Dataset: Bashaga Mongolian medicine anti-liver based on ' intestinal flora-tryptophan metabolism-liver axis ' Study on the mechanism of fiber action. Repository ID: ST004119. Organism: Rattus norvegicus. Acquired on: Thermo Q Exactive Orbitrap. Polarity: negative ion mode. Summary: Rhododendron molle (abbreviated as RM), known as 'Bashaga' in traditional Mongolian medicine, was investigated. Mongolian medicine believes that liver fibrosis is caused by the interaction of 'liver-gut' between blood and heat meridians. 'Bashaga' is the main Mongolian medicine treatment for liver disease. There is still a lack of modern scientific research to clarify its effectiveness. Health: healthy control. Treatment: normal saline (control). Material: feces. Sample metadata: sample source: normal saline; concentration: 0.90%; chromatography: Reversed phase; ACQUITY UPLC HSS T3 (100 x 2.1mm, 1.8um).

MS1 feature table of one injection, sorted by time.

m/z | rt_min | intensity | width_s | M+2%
196.0067 | 3.25 | 1.3e5 | 11 | -
515.3232 | 3.25 | 1.3e5 | 17 | -
359.1164 | 3.25 | 1.3e5 | 43 | -
445.1897 | 3.25 | 1.3e5 | 15 | -
447.1693 | 3.25 | 1.2e5 | 43 | -
227.0922 | 3.25 | 1.2e5 | 28 | -
337.0959 | 3.25 | 1.2e5 | 8 | -
261.1707 | 3.25 | 1.2e5 | 13 | -
213.0764 | 3.25 | 1.1e5 | 23 | -
321.1464 | 3.25 | 1.1e5 | 11 | -
295.6093 | 3.25 | 1.1e5 | 13 | -
278.1035 | 3.25 | 1.0e5 | 17 | -
319.1302 | 3.25 | 1.0e5 | 8 | -
633.2557 | 3.25 | 9.5e4 | 19 | -
137.8907 | 3.25 | 9.4e4 | 17 | -
283.0855 | 3.25 | 9.1e4 | 8 | -
199.0969 | 3.25 | 9.0e4 | 19 | -
353.1602 | 3.25 | 9.0e4 | 51 | -
367.1763 | 3.25 | 8.4e4 | 19 | -
222.0767 | 3.25 | 8.0e4 | 19 | -
369.1917 | 3.25 | 7.6e4 | 11 | -
333.1467 | 3.25 | 7.3e4 | 28 | -
210.0767 | 3.25 | 6.7e4 | 13 | -
451.2551 | 3.25 | 6.5e4 | 13 | -
331.1764 | 3.29 | 4.6e5 | 19 | -
261.1344 | 3.29 | 4.0e5 | 13 | -
203.1283 | 3.29 | 3.7e5 | 19 | -
215.0921 | 3.29 | 3.7e5 | 30 | -
473.3235 | 3.29 | 2.7e5 | 8 | -
381.2286 | 3.29 | 2.5e5 | 13 | -
132.0443 | 3.29 | 2.4e5 | 13 | -
482.2871 | 3.29 | 2.0e5 | 11 | -
631.2409 | 3.29 | 2.0e5 | 11 | -
461.1482 | 3.29 | 1.7e5 | 11 | -
353.1975 | 3.29 | 1.6e5 | 8 | -
357.0651 | 3.29 | 1.4e5 | 15 | -
527.2864 | 3.29 | 1.3e5 | 11 | -
373.0959 | 3.29 | 1.2e5 | 15 | -
313.1293 | 3.29 | 1.2e5 | 15 | -
464.2762 | 3.29 | 1.1e5 | 13 | -
365.1617 | 3.29 | 1.1e5 | 13 | -
470.2610 | 3.29 | 1.1e5 | 15 | -
221.0849 | 3.29 | 1.0e5 | 11 | -
234.0563 | 3.29 | 9.9e4 | 21 | -
252.0878 | 3.29 | 8.0e4 | 13 | -
307.1223 | 3.32 | 3.8e5 | 13 | -
275.1503 | 3.32 | 2.8e5 | 11 | -
479.1498 | 3.32 | 2.4e5 | 11 | -
591.2826 | 3.32 | 2.3e5 | 11 | -
333.1920 | 3.32 | 2.3e5 | 15 | -
239.0921 | 3.32 | 1.5e5 | 19 | -
505.2656 | 3.32 | 1.3e5 | 13 | -
386.0308 | 3.32 | 7.9e4 | 11 | -
547.2777 | 3.32 | 7.5e4 | 11 | -
289.0756 | 3.36 | 3.9e5 | 15 | -
319.2125 | 3.36 | 3.7e5 | 17 | -
399.0838 | 3.36 | 2.3e5 | 8 | -
107.0489 | 3.36 | 2.1e5 | 6 | -
349.1326 | 3.36 | 2.0e5 | 17 | -
264.1242 | 3.36 | 1.8e5 | 8 | -
425.2185 | 3.36 | 1.6e5 | 36 | -
346.1030 | 3.36 | 1.4e5 | 30 | -
498.2555 | 3.36 | 1.4e5 | 6 | -
151.0391 | 3.36 | 1.3e5 | 11 | -
276.0856 | 3.36 | 1.0e5 | 11 | -
463.1642 | 3.36 | 9.4e4 | 17 | -
507.2807 | 3.36 | 9.3e4 | 9 | -
181.0135 | 3.36 | 9.0e4 | 17 | -
236.0723 | 3.36 | 7.1e4 | 13 | -
237.0802 | 3.40 | 3.2e5 | 17 | -
339.0944 | 3.40 | 1.8e5 | 8 | -
407.2656 | 3.40 | 1.8e5 | 17 | -
456.2824 | 3.40 | 1.4e5 | 15 | -
649.2889 | 3.40 | 1.1e5 | 15 | -
393.2863 | 3.40 | 1.1e5 | 19 | -
253.0717 | 3.40 | 9.8e4 | 13 | -
377.2912 | 3.40 | 9.4e4 | 13 | -
282.1430 | 3.40 | 8.5e4 | 13 | -
287.0925 | 3.43 | 4.5e5 | 8 | -
401.0908 | 3.43 | 4.4e5 | 8 | -
591.3192 | 3.43 | 4.0e5 | 8 | -
497.3124 | 3.43 | 3.8e5 | 24 | -
371.1282 | 3.43 | 3.3e5 | 8 | -
211.0971 | 3.43 | 2.6e5 | 11 | -
448.2819 | 3.43 | 2.2e5 | 8 | -
423.2966 | 3.43 | 2.2e5 | 13 | -
440.2864 | 3.43 | 1.6e5 | 8 | -
281.0703 | 3.43 | 1.3e5 | 8 | -
252.0336 | 3.43 | 1.3e5 | 15 | -
541.3024 | 3.43 | 9.9e4 | 15 | -
631.2775 | 3.43 | 7.6e4 | 11 | -
530.2542 | 3.46 | 2.2e5 | 13 | -
347.1168 | 3.46 | 1.8e5 | 45 | -
217.1442 | 3.46 | 1.5e5 | 17 | -
513.3072 | 3.46 | 1.5e5 | 23 | -
171.1018 | 3.46 | 1.5e5 | 19 | -
267.0911 | 3.46 | 1.4e5 | 13 | -
435.2601 | 3.46 | 1.4e5 | 26 | -
401.1640 | 3.46 | 1.4e5 | 19 | -
263.0962 | 3.46 | 1.3e5 | 11 | -
303.1813 | 3.46 | 1.1e5 | 21 | -
449.1849 | 3.46 | 9.8e4 | 58 | -
204.0296 | 3.46 | 9.1e4 | 11 | -
450.2976 | 3.50 | 4.1e5 | 11 | -
283.1188 | 3.50 | 3.9e5 | 11 | -
229.1079 | 3.50 | 3.5e5 | 21 | -
268.0651 | 3.50 | 3.5e5 | 9 | -
317.1066 | 3.50 | 3.2e5 | 15 | -
248.0927 | 3.50 | 3.2e5 | 6 | -
347.2078 | 3.50 | 2.7e5 | 11 | -
265.0754 | 3.50 | 2.7e5 | 15 | -
429.1589 | 3.50 | 2.5e5 | 26 | -
353.1274 | 3.50 | 2.4e5 | 13 | -
431.1741 | 3.50 | 2.4e5 | 34 | -
231.1599 | 3.50 | 2.2e5 | 15 | -
415.0491 | 3.50 | 2.1e5 | 13 | -
425.1852 | 3.50 | 1.5e5 | 24 | -
439.2700 | 3.50 | 1.5e5 | 21 | -
361.1322 | 3.50 | 1.5e5 | 26 | -
417.2132 | 3.50 | 1.5e5 | 24 | -
543.3178 | 3.50 | 1.3e5 | 23 | -
496.2402 | 3.50 | 1.3e5 | 17 | -
445.1534 | 3.50 | 1.2e5 | 32 | -
345.1923 | 3.50 | 1.2e5 | 34 | -
511.2913 | 3.50 | 1.2e5 | 24 | -
435.2392 | 3.50 | 1.1e5 | 50 | -
169.0863 | 3.50 | 7.9e4 | 13 | -
351.1117 | 3.54 | 4.5e5 | 11 | -
299.0959 | 3.54 | 4.1e5 | 9 | -
233.0430 | 3.54 | 3.8e5 | 9 | -
571.2537 | 3.54 | 3.7e5 | 13 | -
421.1536 | 3.54 | 3.5e5 | 13 | -
383.2080 | 3.54 | 3.3e5 | 41 | -
247.1550 | 3.54 | 3.0e5 | 11 | -
255.1237 | 3.54 | 2.6e5 | 30 | -
321.1820 | 3.54 | 2.4e5 | 9 | -
185.0813 | 3.54 | 2.4e5 | 11 | -
381.1590 | 3.54 | 2.3e5 | 17 | -
311.1503 | 3.54 | 2.1e5 | 28 | -
419.2112 | 3.54 | 1.9e5 | 17 | -
653.3390 | 3.54 | 1.9e5 | 9 | -
249.0803 | 3.54 | 1.7e5 | 19 | -
459.1671 | 3.54 | 1.6e5 | 11 | -
403.1431 | 3.54 | 1.6e5 | 19 | -
435.2057 | 3.54 | 1.4e5 | 51 | -
327.1451 | 3.54 | 1.4e5 | 30 | -
617.2995 | 3.54 | 1.3e5 | 11 | -
519.2966 | 3.54 | 1.3e5 | 43 | -
403.1036 | 3.54 | 1.3e5 | 11 | -
417.2500 | 3.54 | 1.3e5 | 26 | -
365.0798 | 3.54 | 1.3e5 | 9 | -
473.1851 | 3.54 | 1.2e5 | 19 | -
543.2633 | 3.54 | 1.2e5 | 24 | -
331.0856 | 3.54 | 1.2e5 | 36 | -
451.2009 | 3.54 | 1.0e5 | 36 | -
147.0442 | 3.57 | 4.1e5 | 6 | -
357.1922 | 3.57 | 3.7e5 | 26 | -
414.0807 | 3.57 | 3.3e5 | 11 | -
621.2927 | 3.57 | 3.2e5 | 9 | -
313.1659 | 3.57 | 3.2e5 | 43 | -
569.2788 | 3.57 | 2.5e5 | 13 | -
279.0910 | 3.57 | 2.5e5 | 9 | -
495.2966 | 3.57 | 2.5e5 | 30 | -
335.1171 | 3.57 | 2.4e5 | 26 | -
437.2544 | 3.57 | 2.3e5 | 26 | -
405.2498 | 3.57 | 2.2e5 | 32 | -
430.2809 | 3.57 | 2.1e5 | 9 | -
135.9699 | 3.57 | 2.0e5 | 45 | -
454.2664 | 3.57 | 1.6e5 | 30 | -
341.1604 | 3.57 | 1.5e5 | 26 | -
410.2399 | 3.57 | 1.5e5 | 13 | -
433.1898 | 3.57 | 1.5e5 | 24 | -
437.2212 | 3.57 | 1.4e5 | 13 | -
417.1954 | 3.57 | 1.3e5 | 32 | -
293.1065 | 3.57 | 1.2e5 | 32 | -
544.3132 | 3.57 | 1.1e5 | 26 | -
263.1289 | 3.57 | 1.1e5 | 24 | -
325.1310 | 3.57 | 1.1e5 | 15 | -
415.2339 | 3.57 | 1.0e5 | 43 | -
455.1750 | 3.57 | 1.0e5 | 15 | -
573.2732 | 3.57 | 8.3e4 | 17 | -
291.0910 | 3.61 | 4.0e5 | 15 | -
297.1709 | 3.61 | 3.6e5 | 28 | -
385.0932 | 3.61 | 3.3e5 | 11 | -
231.1236 | 3.61 | 3.3e5 | 26 | -
525.3074 | 3.61 | 3.2e5 | 28 | -
409.2233 | 3.61 | 2.9e5 | 30 | -
408.2243 | 3.61 | 2.9e5 | 13 | -
235.1009 | 3.61 | 2.4e5 | 9 | -
373.1872 | 3.61 | 2.4e5 | 21 | -
643.3347 | 3.61 | 2.2e5 | 9 | -
287.0227 | 3.61 | 2.1e5 | 9 | -
327.1814 | 3.61 | 2.1e5 | 28 | -
489.2704 | 3.61 | 2.0e5 | 13 | -
267.1239 | 3.61 | 2.0e5 | 30 | -
419.1849 | 3.61 | 2.0e5 | 17 | -
537.3080 | 3.61 | 1.7e5 | 32 | -
507.2968 | 3.61 | 1.6e5 | 60 | -
355.1765 | 3.61 | 1.6e5 | 39 | -
450.2349 | 3.61 | 1.6e5 | 19 | -
